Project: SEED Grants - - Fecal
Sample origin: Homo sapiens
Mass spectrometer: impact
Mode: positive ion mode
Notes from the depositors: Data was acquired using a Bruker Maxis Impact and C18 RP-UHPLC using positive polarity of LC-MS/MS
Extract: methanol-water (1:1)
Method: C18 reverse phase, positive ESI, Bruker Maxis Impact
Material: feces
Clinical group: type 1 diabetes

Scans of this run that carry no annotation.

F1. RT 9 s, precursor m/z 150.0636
strong (>30%): 105.034
medium (5-30%): 77.039 95.049 106.039
weak (<5%): 110.975

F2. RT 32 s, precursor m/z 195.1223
strong (>30%): 100.075
medium (5-30%): 96.044 97.075 109.076 120.081 121.075 122.084 134.095 135.092 137.107 149.080 149.108 150.092 150.115 151.125 164.071 165.070 176.107 178.088 179.091 193.102 193.133

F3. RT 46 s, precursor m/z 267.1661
strong (>30%): 137.059
medium (5-30%): 72.081 105.070 138.063 147.091 149.106 174.985 175.088 179.071 188.068 193.018 204.087 211.028 215.026 218.105 219.112 232.086 247.108 249.148 250.144 265.154
weak (<5%): 161.070

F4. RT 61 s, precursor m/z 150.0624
strong (>30%): 95.049 105.034
medium (5-30%): 77.039 106.038 119.049 123.044 128.986

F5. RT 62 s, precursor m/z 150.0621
strong (>30%): 105.034
medium (5-30%): 77.039 91.053 95.048 103.055 106.047 123.040
weak (<5%): 65.040 120.059 137.026 147.033

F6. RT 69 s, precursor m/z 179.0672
strong (>30%): 135.092 177.138
medium (5-30%): 91.054 105.033 121.073 136.100 138.084 138.962 148.076 149.106 150.092 151.087 158.969 162.090 162.116 163.099 174.987 176.979
weak (<5%): 123.046 123.089 136.071 156.976

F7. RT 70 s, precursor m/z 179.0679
strong (>30%): 177.138
medium (5-30%): 135.090 136.099 149.105 162.092 163.097 174.985 176.980
weak (<5%): 109.054 118.070 119.070 121.089 136.076 147.087 148.063 150.090 156.974 158.974

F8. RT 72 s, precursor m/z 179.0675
strong (>30%): 177.139
medium (5-30%): 108.070 135.092 136.099 149.107 162.093 174.982 176.980
weak (<5%): 123.043 140.962 156.976

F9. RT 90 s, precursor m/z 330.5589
strong (>30%): 149.059 162.054 282.027
medium (5-30%): 105.033 150.061 210.042 220.028 228.053 238.037 254.034 256.049 264.016 300.011 300.038
weak (<5%): 163.057 187.144 202.018 246.008

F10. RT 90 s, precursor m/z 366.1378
strong (>30%): 264.016 282.028
medium (5-30%): 105.034 110.071 116.069 120.079 136.074 139.037 157.081 162.054 202.021 224.045 228.054 233.068 254.034 256.051 265.018 268.039 273.020 283.027 300.036 366.137

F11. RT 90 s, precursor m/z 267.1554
strong (>30%): 120.080 162.054 267.156
medium (5-30%): 103.054 107.049 121.082 123.043 139.039 146.058 163.124 210.041 215.023 220.025 221.125 224.049 226.046 238.039 249.146 254.033 256.049 264.014 265.147

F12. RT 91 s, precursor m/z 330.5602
strong (>30%): 149.059 162.054 282.027
medium (5-30%): 105.033 150.062 163.057 202.017 210.044 220.027 228.054 238.037 254.033 256.048 264.017 300.036
weak (<5%): 144.045 190.049 192.033 223.092 246.007 300.012

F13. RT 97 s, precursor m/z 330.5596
strong (>30%): 149.059 162.055 282.027
medium (5-30%): 105.033 163.057 190.048 202.017 210.044 220.027 228.053 236.022 238.038 246.007 254.032 256.048 264.017 283.029 300.036
weak (<5%): 144.044 150.062 192.034 208.061

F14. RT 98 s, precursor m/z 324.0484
strong (>30%): 162.055 223.093 282.026
medium (5-30%): 208.058 210.041 215.057 224.094 228.052 236.000 238.037 239.058 240.066 246.007 252.042 254.031 256.047 257.067 264.012 283.027 296.031 300.012 304.143

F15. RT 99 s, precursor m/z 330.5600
strong (>30%): 149.059 162.055 282.027
medium (5-30%): 105.032 150.061 163.058 190.050 202.016 210.042 220.026 228.053 236.023 238.038 246.006 254.031 256.048 264.017 300.038
weak (<5%): 144.043 192.032 283.029 300.013

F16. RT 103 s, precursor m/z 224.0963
strong (>30%): 162.053 210.043
medium (5-30%): 105.042 116.047 134.060 144.042 148.040 156.973 163.056 163.121 174.984 176.979 183.033 184.969 190.015 192.033 202.017 208.026 215.058 218.010 220.026 222.149

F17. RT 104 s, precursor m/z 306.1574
strong (>30%): 162.054 256.046 264.017 282.026 306.159
medium (5-30%): 137.059 163.058 188.071 192.032 199.028 202.017 210.043 217.036 220.027 228.053 235.046 236.002 238.038 239.047 254.030 283.031 300.035

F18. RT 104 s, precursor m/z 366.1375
strong (>30%): 282.026
medium (5-30%): 105.032 120.079 137.058 162.053 207.052 217.038 220.033 231.056 233.072 236.125 238.039 251.080 256.045 264.015 268.040 283.032 300.037 321.124 324.047 364.150 366.139

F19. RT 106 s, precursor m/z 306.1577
strong (>30%): 162.055 282.028 306.159
medium (5-30%): 137.059 146.058 151.038 163.057 188.070 192.033 202.017 210.043 217.037 220.026 228.054 235.048 236.020 238.036 246.006 254.032 256.048 264.017 283.026

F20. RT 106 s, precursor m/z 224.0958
strong (>30%): 162.053 174.984 184.968
medium (5-30%): 80.048 121.073 134.060 138.964 144.043 148.037 151.028 156.975 158.986 163.057 163.124 189.045 192.032 202.016 202.977 210.040 217.037 220.027 222.152

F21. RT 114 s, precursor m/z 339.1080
strong (>30%): 337.103
medium (5-30%): 105.032 137.058 163.076 164.067 201.043 217.042 234.124 235.040 258.960 261.034 276.968 290.893 301.049 319.061 339.109
weak (<5%): 158.992 198.993 225.007 259.038 319.125 337.171

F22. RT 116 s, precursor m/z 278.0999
strong (>30%): 234.950
medium (5-30%): 84.959 105.033 183.032 197.010 198.928 201.041 216.941 217.039 219.050 235.950 236.950 245.029 252.960
weak (<5%): 98.975 139.077 176.128 178.999 227.022 241.035 253.958 254.952

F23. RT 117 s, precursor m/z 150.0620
strong (>30%): 95.048 105.033
medium (5-30%): 77.038 91.050 106.047 107.051 134.944

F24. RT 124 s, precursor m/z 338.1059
strong (>30%): 203.058 206.119 215.019 234.123 338.108
medium (5-30%): 107.047 137.058 154.063 164.071 178.999 181.050 185.050 197.009 207.057 217.037 221.071 258.963 259.046 269.035 285.064 287.041 294.916

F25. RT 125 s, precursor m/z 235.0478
strong (>30%): 98.974 105.033 149.105 179.057 190.144 198.929 207.052 233.164
medium (5-30%): 84.959 128.983 146.996 149.005 153.020 153.052 155.068 160.075 161.009 168.043 169.048 171.033 174.986 216.944

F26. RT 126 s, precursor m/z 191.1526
strong (>30%): 191.153
medium (5-30%): 149.108 150.113
weak (<5%): 105.069 108.068 110.975 115.054 128.984 134.098 143.002 146.060 161.012 161.072 161.108 162.091 176.131 189.045 189.139

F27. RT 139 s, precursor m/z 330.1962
strong (>30%): 149.059
medium (5-30%): 86.096 105.032 120.079 150.064 156.075 167.070
weak (<5%): 70.065 110.070 116.070 126.056 181.047 185.161 255.146

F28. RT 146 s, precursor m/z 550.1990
strong (>30%): 337.103
medium (5-30%): 233.079 269.095 301.085 321.104 330.107 338.107 350.121 550.197
weak (<5%): 143.069 237.109 240.073 359.124 365.134 440.154 481.126

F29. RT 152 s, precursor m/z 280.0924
strong (>30%): 92.049 108.044 124.086 156.011 204.043
medium (5-30%): 122.070 125.089 186.033 205.045 213.113
weak (<5%): 93.053 95.059 109.047 110.060 123.079 125.072 157.013 206.040 214.115

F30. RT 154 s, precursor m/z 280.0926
strong (>30%): 92.049 108.044 124.086 156.011 204.043
medium (5-30%): 110.060 122.071 125.089 186.032 205.045 213.113
weak (<5%): 93.053 95.059 109.047 123.078 125.072 157.014 214.114 280.092

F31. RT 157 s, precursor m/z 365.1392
strong (>30%): 305.154 363.160
medium (5-30%): 347.162 365.139
weak (<5%): 146.058 306.157

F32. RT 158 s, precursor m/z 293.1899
strong (>30%): 102.091 123.116 145.049 202.106
medium (5-30%): 81.069 84.080 99.043 101.022 124.120 128.107 146.059 193.141 195.032 203.113 235.141 238.038 241.040 248.021 266.033 291.130 291.167 293.186

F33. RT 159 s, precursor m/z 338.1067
strong (>30%): 120.079 123.089 129.099 136.073 146.061 234.121 266.034 284.043 336.183 338.108
medium (5-30%): 105.067 122.096 124.077 164.068 180.101 193.127 217.071 225.041 248.025 319.127 336.139 336.225

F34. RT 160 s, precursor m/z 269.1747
strong (>30%): 95.084 105.069 133.100 149.106 195.056 233.164 249.158 251.174 267.118 267.159
medium (5-30%): 93.070 107.085 121.099 135.082 145.049 145.101 147.116 163.112 177.044 179.106 207.148 238.038

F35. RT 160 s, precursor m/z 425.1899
strong (>30%): 423.218
medium (5-30%): 264.122 341.147 389.170
weak (<5%): 136.075 246.116

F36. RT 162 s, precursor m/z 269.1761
strong (>30%): 149.106 193.134 195.032 233.165 249.158 251.175 267.120 267.158
medium (5-30%): 103.054 105.069 107.027 119.085 137.061 145.050 177.022 177.137 195.148 202.107 205.171 207.148 221.163 255.076

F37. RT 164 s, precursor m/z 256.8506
strong (>30%): 102.091 123.117 145.049 202.107
medium (5-30%): 81.069 84.080 95.085 98.974 99.043 103.054 105.034 124.119 128.105 136.072 137.056 146.054 149.096 160.090 177.020 193.136 227.050 234.950

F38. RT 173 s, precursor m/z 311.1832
strong (>30%): 105.032 149.059 193.132 223.027 241.038 293.178 309.130 309.172
medium (5-30%): 130.064 135.090 137.059 144.101 156.080 195.150 202.108 205.017 207.053 211.144 215.058 251.117 263.163 291.169

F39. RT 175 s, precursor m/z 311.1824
strong (>30%): 137.060 149.059 223.026 241.038 309.130 309.179 311.186
medium (5-30%): 105.033 107.049 110.072 123.044 124.075 141.065 156.080 192.102 193.133 247.131 253.039 271.048 291.175 293.138 293.174

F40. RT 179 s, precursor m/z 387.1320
strong (>30%): 213.043 231.054 249.064
medium (5-30%): 193.039 195.033 232.057 250.068
weak (<5%): 136.074 175.027 214.046 385.222 387.132

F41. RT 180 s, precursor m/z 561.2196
strong (>30%): 231.054 249.064 387.132
medium (5-30%): 213.043 232.057 250.068 337.105 388.136 405.142
weak (<5%): 389.140

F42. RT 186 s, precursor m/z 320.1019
strong (>30%): 136.075 159.091 164.071 188.072 287.044
medium (5-30%): 86.096 98.975 116.984 122.059 124.075 130.064 132.081 137.060 144.080 146.060 158.997 167.070 170.059 182.082 187.076 249.112 301.157

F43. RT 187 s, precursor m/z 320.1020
strong (>30%): 124.075 136.076 159.091 164.071 188.071
medium (5-30%): 86.096 98.976 122.060 130.065 131.084 132.081 137.062 138.091 144.081 146.059 160.093 165.069 167.071 180.100 182.080 249.112 287.046

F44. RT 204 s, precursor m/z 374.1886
strong (>30%): 347.040 374.190
medium (5-30%): 89.059 133.086 149.059 163.028 181.039 207.054 233.072 251.083 255.120 263.082 277.096 348.045 349.184 352.176 352.678 361.056 361.184 362.063
weak (<5%): 307.107 344.054

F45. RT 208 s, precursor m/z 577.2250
strong (>30%): 403.096 577.226
medium (5-30%): 180.102 276.118 337.106 404.099
weak (<5%): 133.085 167.070 176.093 206.119 261.111 265.142 267.156 291.121 307.151 338.107 365.138 385.084 396.203 405.095 575.211 575.315

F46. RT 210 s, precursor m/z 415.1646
strong (>30%): 227.060 245.070 263.081
medium (5-30%): 189.044 209.049 246.074 264.084 281.092 294.158 415.164
weak (<5%): 89.060 133.086 228.063 293.150

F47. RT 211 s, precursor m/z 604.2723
strong (>30%): 263.081 415.165
medium (5-30%): 227.060 245.070 264.085 416.168
weak (<5%): 281.091 417.169 433.175

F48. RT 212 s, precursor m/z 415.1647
strong (>30%): 227.060 245.070 263.081
medium (5-30%): 189.043 209.049 246.074 264.084 281.091 415.165
weak (<5%): 89.059 133.086 228.063 294.158

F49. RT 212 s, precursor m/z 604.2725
strong (>30%): 245.070 263.081 415.165
medium (5-30%): 227.060 264.085 281.091 416.168 433.175
weak (<5%): 246.074 417.168

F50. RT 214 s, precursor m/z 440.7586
strong (>30%): 89.059 133.086 438.209
medium (5-30%): 101.060 145.086 177.113 180.102 206.118 207.055 251.081 261.132 305.158 317.154 349.184 361.185 393.211 405.211 418.216 418.718 437.237 439.212
weak (<5%): 299.143

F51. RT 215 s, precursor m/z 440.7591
strong (>30%): 133.086 438.208
medium (5-30%): 89.059 145.087 177.113 180.103 206.118 261.133 305.158 317.155 349.184 361.185 393.210 405.211 418.217 437.235 439.212
weak (<5%): 101.060 217.105 251.082 277.096 299.143

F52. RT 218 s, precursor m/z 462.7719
strong (>30%): 89.060 133.086 177.112 242.095 250.144 267.172 349.184 393.210 405.211 437.236 449.236
medium (5-30%): 101.060 137.060 145.086 180.101 251.082 261.130 305.158 361.185 440.228 440.729 452.192

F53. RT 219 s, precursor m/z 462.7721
strong (>30%): 89.060 133.086 137.060 242.095 250.144 267.170
medium (5-30%): 145.087 177.113 180.103 233.080 244.095 251.099 268.173 305.158 349.185 361.185 393.212 405.211 437.236 440.228 449.237 452.195

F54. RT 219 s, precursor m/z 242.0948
strong (>30%): 137.060 179.003 197.013 215.024
medium (5-30%): 94.041 122.036 138.063 150.068 160.992 174.044 187.077 198.018 211.077 229.087 242.095
weak (<5%): 180.006 205.087 210.021 211.028 216.027 229.039 238.018

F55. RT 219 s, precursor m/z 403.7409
strong (>30%): 89.060 133.086 177.112 242.096
medium (5-30%): 102.068 105.034 137.060 149.058 167.070 175.078 180.102 206.118 207.058 215.023 218.098 233.078 240.112 251.080 277.097 348.090 381.198 401.201

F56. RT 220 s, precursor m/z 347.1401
strong (>30%): 137.060 242.095
medium (5-30%): 105.034 174.045 179.002 197.013 214.069 215.023 222.084 229.085 251.101
weak (<5%): 138.063 149.059 183.075 243.100 250.146 256.027 267.170 285.065 287.020 327.171 347.142

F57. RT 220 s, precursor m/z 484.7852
strong (>30%): 89.060 133.086 177.113 349.185 393.211 437.238 449.237
medium (5-30%): 145.086 180.102 181.050 230.071 233.078 242.096 251.081 261.133 285.067 305.158 361.184 405.211 462.243 481.264 482.268

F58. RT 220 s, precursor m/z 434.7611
strong (>30%): 378.098 420.145
medium (5-30%): 89.060 105.033 133.085 149.061 167.072 180.104 181.049 215.025 225.148 230.071 233.081 348.089 349.072 366.100 379.102 421.146
weak (<5%): 99.044 111.044 197.015 285.066

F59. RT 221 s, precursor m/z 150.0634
strong (>30%): 95.049 105.035
medium (5-30%): 77.039 106.038

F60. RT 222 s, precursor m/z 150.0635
strong (>30%): 105.035
medium (5-30%): 77.039 95.049 106.038

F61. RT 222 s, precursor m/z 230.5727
strong (>30%): 105.034 149.060 197.013 215.024
medium (5-30%): 77.039 95.049 106.037 150.063 160.992 163.028 179.002 198.017 216.027

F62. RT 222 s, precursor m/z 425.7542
strong (>30%): 133.086 180.102 181.106
medium (5-30%): 89.060 105.034 126.092 137.067 144.078 149.060 150.064 151.066 177.113 182.108 215.024 251.079 267.055 277.099 300.135 301.121 303.132 423.203 423.242

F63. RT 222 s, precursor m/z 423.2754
strong (>30%): 149.060 180.103
medium (5-30%): 105.033 150.064 181.106 211.097 229.075 247.086
weak (<5%): 126.092 133.087
